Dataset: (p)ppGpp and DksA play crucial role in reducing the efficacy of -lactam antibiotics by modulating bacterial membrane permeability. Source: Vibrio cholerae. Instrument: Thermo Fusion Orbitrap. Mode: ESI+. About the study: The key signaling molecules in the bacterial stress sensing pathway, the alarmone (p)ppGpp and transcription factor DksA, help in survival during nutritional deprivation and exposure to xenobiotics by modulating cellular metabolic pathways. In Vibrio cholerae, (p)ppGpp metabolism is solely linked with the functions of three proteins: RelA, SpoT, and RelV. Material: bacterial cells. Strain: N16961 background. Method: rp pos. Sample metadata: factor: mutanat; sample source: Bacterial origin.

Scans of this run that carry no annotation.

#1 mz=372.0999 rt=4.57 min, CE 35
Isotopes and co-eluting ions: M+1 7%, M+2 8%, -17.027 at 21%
(73.047,100%)
(74.047,11%)
(74.050,8%)
(91.058,89%)
(92.057,14%)
(268.979,13%)
(269.980,26%)
(285.011,35%)
(286.011,63%)
(356.072,56%)

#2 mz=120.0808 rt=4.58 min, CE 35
(71.636,77%)
(80.816,74%)
(85.048,94%)
(109.116,100%)
(114.310,92%)
(117.217,95%)

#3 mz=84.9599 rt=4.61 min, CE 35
(56.965,96%)
(58.038,92%)
(60.388,100%)
(71.428,80%)
(73.684,86%)

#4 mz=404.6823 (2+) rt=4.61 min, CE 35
(73.047,23%)
(91.058,20%)
(126.055,31%)
(128.071,24%)
(138.056,100%)
(144.066,22%)
(173.093,50%)
(302.136,20%)
(356.071,26%)
(357.069,22%)

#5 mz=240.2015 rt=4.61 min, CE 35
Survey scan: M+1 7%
(55.925,100%)
(73.000,80%)
(128.171,81%)
(192.860,89%)

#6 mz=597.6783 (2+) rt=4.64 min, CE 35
(97.029,50%)
(138.056,100%)
(168.066,20%)
(173.093,55%)
(173.547,22%)
(302.136,30%)
(395.678,54%)
(462.221,17%)
(516.232,18%)
(605.280,30%)

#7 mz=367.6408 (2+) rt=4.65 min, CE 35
(84.045,48%)
(97.432,31%)
(130.050,38%)
(149.977,42%)
(149.994,44%)
(216.114,100%)
(457.106,30%)
(484.977,38%)
(536.369,33%)
(551.578,30%)

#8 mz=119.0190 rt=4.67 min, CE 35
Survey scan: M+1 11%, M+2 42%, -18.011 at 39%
(50.824,67%)
(61.172,69%)
(63.008,89%)
(69.120,62%)
(72.081,100%)
(75.397,58%)
(81.741,60%)
(91.055,94%)

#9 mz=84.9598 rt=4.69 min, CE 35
(53.706,89%)
(73.539,96%)
(75.207,92%)
(77.202,100%)

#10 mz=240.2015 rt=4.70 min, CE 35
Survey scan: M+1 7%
(50.386,78%)
(50.785,78%)
(55.655,77%)
(70.333,78%)
(110.185,85%)
(120.835,92%)
(168.324,76%)
(219.599,83%)
(229.825,83%)
(240.203,100%)

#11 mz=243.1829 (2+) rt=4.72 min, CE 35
(57.070,19%)
(81.070,26%)
(85.065,17%)
(102.092,100%)
(123.117,33%)
(145.050,26%)
(193.139,85%)
(202.108,46%)
(243.184,40%)
(345.239,27%)

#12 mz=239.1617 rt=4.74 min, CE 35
(57.070,50%)
(91.058,55%)
(95.086,53%)
(149.988,73%)
(149.996,52%)
(239.162,100%)

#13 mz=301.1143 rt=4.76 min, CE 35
(56.965,28%)
(84.960,57%)
(110.035,54%)
(115.850,38%)
(120.081,61%)
(127.062,65%)
(128.046,100%)
(178.856,29%)
(185.021,32%)

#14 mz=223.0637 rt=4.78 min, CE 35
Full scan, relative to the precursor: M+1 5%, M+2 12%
(59.900,14%)
(61.087,14%)
(66.090,14%)
(66.939,15%)
(73.047,35%)
(91.058,18%)
(113.086,16%)
(171.816,16%)
(209.013,100%)
(223.064,39%)

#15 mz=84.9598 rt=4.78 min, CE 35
(60.446,88%)
(61.065,90%)
(69.664,93%)
(72.389,86%)
(82.424,100%)

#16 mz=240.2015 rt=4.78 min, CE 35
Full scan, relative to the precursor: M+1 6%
(66.974,38%)
(84.081,100%)
(119.050,48%)
(129.102,65%)
(136.076,75%)
(153.174,38%)
(165.979,45%)
(175.209,43%)
(198.022,39%)
(235.887,41%)

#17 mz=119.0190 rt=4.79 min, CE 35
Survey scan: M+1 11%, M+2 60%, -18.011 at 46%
(63.008,45%)
(85.898,40%)
(91.055,100%)
(96.075,45%)
(105.004,50%)
(105.893,45%)

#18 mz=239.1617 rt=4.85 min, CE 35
(81.114,69%)
(81.117,71%)
(110.973,66%)
(127.062,63%)
(149.985,92%)
(150.001,81%)
(159.035,72%)
(187.783,70%)
(229.917,68%)
(239.163,100%)

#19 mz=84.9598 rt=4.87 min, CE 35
(52.587,88%)
(53.956,82%)
(56.965,100%)
(57.035,75%)
(65.504,86%)
(66.122,78%)
(66.412,87%)
(66.493,87%)
(75.416,92%)
(82.255,84%)

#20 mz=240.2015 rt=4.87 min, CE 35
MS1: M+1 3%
(59.091,42%)
(61.780,39%)
(80.379,46%)
(83.835,36%)
(88.776,43%)
(94.632,37%)
(111.828,44%)
(145.424,40%)
(173.547,100%)
(218.069,50%)

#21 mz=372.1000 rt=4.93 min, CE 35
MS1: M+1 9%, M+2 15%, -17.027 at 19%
(73.047,100%)
(74.050,12%)
(91.058,95%)
(92.057,19%)
(268.980,19%)
(269.979,16%)
(285.011,50%)
(286.011,77%)
(355.071,17%)
(356.072,82%)

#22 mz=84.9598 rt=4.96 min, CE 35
(57.271,94%)
(69.673,90%)
(70.799,87%)
(75.427,100%)
(77.367,97%)

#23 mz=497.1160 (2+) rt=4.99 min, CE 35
(136.062,100%)
(153.806,8%)
(177.034,13%)
(293.100,13%)
(348.071,27%)
(398.189,8%)
(428.039,49%)
(437.153,34%)
(566.197,28%)
(902.297,8%)

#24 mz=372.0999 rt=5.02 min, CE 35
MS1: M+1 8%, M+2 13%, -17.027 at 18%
(73.047,100%)
(74.047,17%)
(74.050,12%)
(91.058,91%)
(92.057,14%)
(268.980,18%)
(269.980,20%)
(285.011,40%)
(286.011,64%)
(356.072,73%)

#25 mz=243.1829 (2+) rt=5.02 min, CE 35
(62.060,13%)
(81.070,16%)
(84.081,10%)
(102.092,100%)
(103.095,4%)
(123.117,25%)
(243.184,36%)
(302.197,31%)
(303.201,4%)
(424.307,6%)

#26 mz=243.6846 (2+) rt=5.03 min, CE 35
(62.060,11%)
(81.070,17%)
(84.081,11%)
(102.092,100%)
(103.095,5%)
(123.117,26%)
(243.686,12%)
(302.197,29%)
(303.201,5%)
(424.307,5%)

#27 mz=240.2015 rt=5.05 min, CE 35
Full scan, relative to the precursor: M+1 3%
(61.008,89%)
(75.018,95%)
(126.011,94%)
(184.138,83%)
(204.888,85%)
(240.203,100%)

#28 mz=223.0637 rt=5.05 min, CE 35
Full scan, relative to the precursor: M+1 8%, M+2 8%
(73.047,17%)
(108.072,12%)
(113.948,12%)
(149.024,25%)
(176.899,13%)
(202.965,13%)
(209.012,100%)
(223.064,27%)

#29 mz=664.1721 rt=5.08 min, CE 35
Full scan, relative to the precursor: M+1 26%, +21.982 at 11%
(69.082,39%)
(149.156,38%)
(328.742,41%)
(385.772,45%)
(437.155,100%)
(463.385,44%)
(566.198,65%)
(617.232,52%)
(636.908,48%)
(664.172,66%)

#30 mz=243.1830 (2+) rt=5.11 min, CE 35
(57.070,8%)
(62.060,15%)
(81.070,18%)
(84.081,14%)
(95.086,9%)
(102.092,100%)
(123.117,29%)
(243.184,50%)
(281.610,8%)
(302.197,30%)

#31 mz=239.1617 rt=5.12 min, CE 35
(123.977,40%)
(210.249,33%)
(239.162,100%)

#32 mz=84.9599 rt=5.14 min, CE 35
(52.059,93%)
(52.114,100%)
(54.809,93%)
(65.098,91%)
(67.209,91%)
(75.934,99%)

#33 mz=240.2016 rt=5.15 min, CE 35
(55.365,87%)
(56.265,77%)
(61.215,80%)
(67.506,71%)
(87.319,84%)
(87.524,100%)
(92.977,75%)
(141.102,84%)
(151.414,77%)
(155.929,98%)

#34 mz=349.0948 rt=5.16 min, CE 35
(72.081,21%)
(81.997,17%)
(105.856,19%)
(144.097,19%)
(150.101,18%)
(174.039,100%)
(175.042,52%)
(206.174,19%)
(212.173,19%)
(349.096,52%)

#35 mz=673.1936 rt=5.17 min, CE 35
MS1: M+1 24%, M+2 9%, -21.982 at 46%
(70.962,25%)
(80.021,29%)
(134.096,27%)
(174.039,100%)
(269.103,27%)
(348.093,98%)
(386.957,32%)
(651.332,30%)

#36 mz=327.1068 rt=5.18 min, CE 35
(135.031,5%)
(136.034,2%)
(152.057,100%)
(153.054,16%)
(153.061,56%)

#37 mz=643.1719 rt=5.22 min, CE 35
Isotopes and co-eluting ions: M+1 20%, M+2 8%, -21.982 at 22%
(60.962,3%)
(92.894,3%)
(144.121,2%)
(159.028,100%)
(305.211,3%)
(333.082,97%)
(347.933,3%)
(444.930,3%)

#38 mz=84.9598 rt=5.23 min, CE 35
(59.104,90%)
(59.369,83%)
(63.373,89%)
(70.542,100%)
(80.528,96%)

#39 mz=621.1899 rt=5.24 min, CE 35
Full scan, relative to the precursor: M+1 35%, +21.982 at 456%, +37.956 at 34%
(57.085,26%)
(106.889,24%)
(107.023,24%)
(110.907,24%)
(137.046,100%)
(149.980,31%)
(149.997,33%)
(150.013,25%)
(488.379,27%)
(550.976,25%)

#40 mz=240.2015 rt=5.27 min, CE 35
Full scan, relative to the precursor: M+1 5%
(52.382,56%)
(64.295,58%)
(69.714,64%)
(84.157,54%)
(94.811,72%)
(124.822,54%)
(125.120,60%)
(127.499,62%)
(160.895,60%)
(240.203,100%)

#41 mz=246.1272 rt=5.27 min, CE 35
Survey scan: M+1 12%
(132.841,25%)
(148.043,100%)
(149.976,33%)
(149.993,35%)
(150.002,33%)
(169.933,26%)
(170.103,25%)
(180.081,24%)
(205.965,31%)
(246.127,62%)

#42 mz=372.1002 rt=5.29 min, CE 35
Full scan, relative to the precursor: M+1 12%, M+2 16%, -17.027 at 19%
(73.047,100%)
(74.047,12%)
(91.058,90%)
(92.057,11%)
(92.061,9%)
(268.980,15%)
(269.980,15%)
(285.011,32%)
(286.011,53%)
(356.072,50%)

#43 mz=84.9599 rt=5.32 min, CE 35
(53.092,93%)
(56.318,93%)
(59.087,98%)
(70.625,100%)
(75.178,88%)

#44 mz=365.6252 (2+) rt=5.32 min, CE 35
(84.045,37%)
(102.055,17%)
(130.050,31%)
(148.061,15%)
(168.066,15%)
(173.534,13%)
(178.073,100%)
(201.124,9%)
(454.149,11%)
(503.259,11%)

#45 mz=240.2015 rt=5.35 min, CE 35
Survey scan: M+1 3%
(55.046,94%)
(62.987,79%)
(123.039,83%)
(188.940,100%)
(202.010,82%)

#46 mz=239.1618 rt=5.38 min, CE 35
(73.047,85%)
(81.070,51%)
(239.163,100%)

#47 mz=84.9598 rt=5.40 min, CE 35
(55.146,89%)
(55.895,91%)
(78.241,100%)

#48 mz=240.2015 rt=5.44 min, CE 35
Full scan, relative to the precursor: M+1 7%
(65.903,87%)
(75.993,89%)
(125.052,85%)
(137.849,81%)
(140.858,82%)
(168.954,83%)
(171.952,79%)
(213.979,73%)
(240.202,100%)

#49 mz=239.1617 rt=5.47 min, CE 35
(57.070,38%)
(91.058,34%)
(105.012,33%)
(222.159,40%)
(239.162,100%)

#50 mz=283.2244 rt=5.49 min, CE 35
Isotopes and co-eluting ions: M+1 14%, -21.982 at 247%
(56.032,5%)
(56.035,5%)
(67.054,5%)
(70.065,6%)
(75.872,4%)
(78.969,5%)
(81.070,7%)
(175.836,5%)
(203.136,5%)
(283.225,100%)

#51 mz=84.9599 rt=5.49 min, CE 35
(50.223,74%)
(52.344,89%)
(59.050,86%)
(73.522,82%)
(73.606,80%)
(73.621,100%)

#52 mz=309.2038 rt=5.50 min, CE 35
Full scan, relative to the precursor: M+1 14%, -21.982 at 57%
(63.085,17%)
(117.841,15%)
(147.944,17%)
(214.083,19%)
(309.205,100%)

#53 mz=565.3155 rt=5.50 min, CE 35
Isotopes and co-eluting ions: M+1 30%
(102.092,84%)
(118.860,27%)
(127.914,32%)
(149.973,28%)
(149.981,38%)
(149.998,40%)
(232.848,29%)
(485.361,100%)
(540.185,36%)
(565.319,94%)

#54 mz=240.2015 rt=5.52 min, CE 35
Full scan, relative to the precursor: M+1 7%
(110.046,79%)
(136.076,94%)
(195.110,78%)
(240.204,100%)

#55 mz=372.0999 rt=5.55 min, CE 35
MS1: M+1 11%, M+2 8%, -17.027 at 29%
(73.047,100%)
(74.047,17%)
(91.058,77%)
(92.057,14%)
(92.061,11%)
(268.979,17%)
(269.979,18%)
(285.011,38%)
(286.011,72%)
(356.072,65%)

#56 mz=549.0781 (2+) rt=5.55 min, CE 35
(136.062,100%)
(159.059,15%)
(312.051,10%)
(330.061,13%)
(410.027,10%)
(428.039,29%)
(500.092,10%)
(549.080,31%)
(590.154,15%)
(670.122,10%)

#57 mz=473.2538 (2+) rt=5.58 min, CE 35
(69.070,6%)
(72.081,23%)
(86.097,100%)
(173.534,7%)
(185.166,52%)
(213.160,29%)
(517.276,13%)
(618.325,16%)
(733.352,34%)
(734.355,9%)

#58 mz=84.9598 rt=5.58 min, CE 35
(51.282,79%)
(51.855,78%)
(55.726,79%)
(66.541,100%)
(72.611,89%)

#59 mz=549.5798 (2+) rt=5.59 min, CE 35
(136.062,100%)
(159.059,18%)
(173.536,10%)
(177.034,8%)
(312.050,12%)
(330.060,10%)
(410.028,12%)
(428.039,29%)
(549.583,17%)
(590.155,14%)

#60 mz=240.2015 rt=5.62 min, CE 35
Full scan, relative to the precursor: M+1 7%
(54.161,72%)
(58.908,62%)
(67.213,70%)
(73.640,73%)
(79.450,71%)
(95.884,82%)
(101.326,70%)
(108.610,68%)
(180.373,65%)
(240.203,100%)
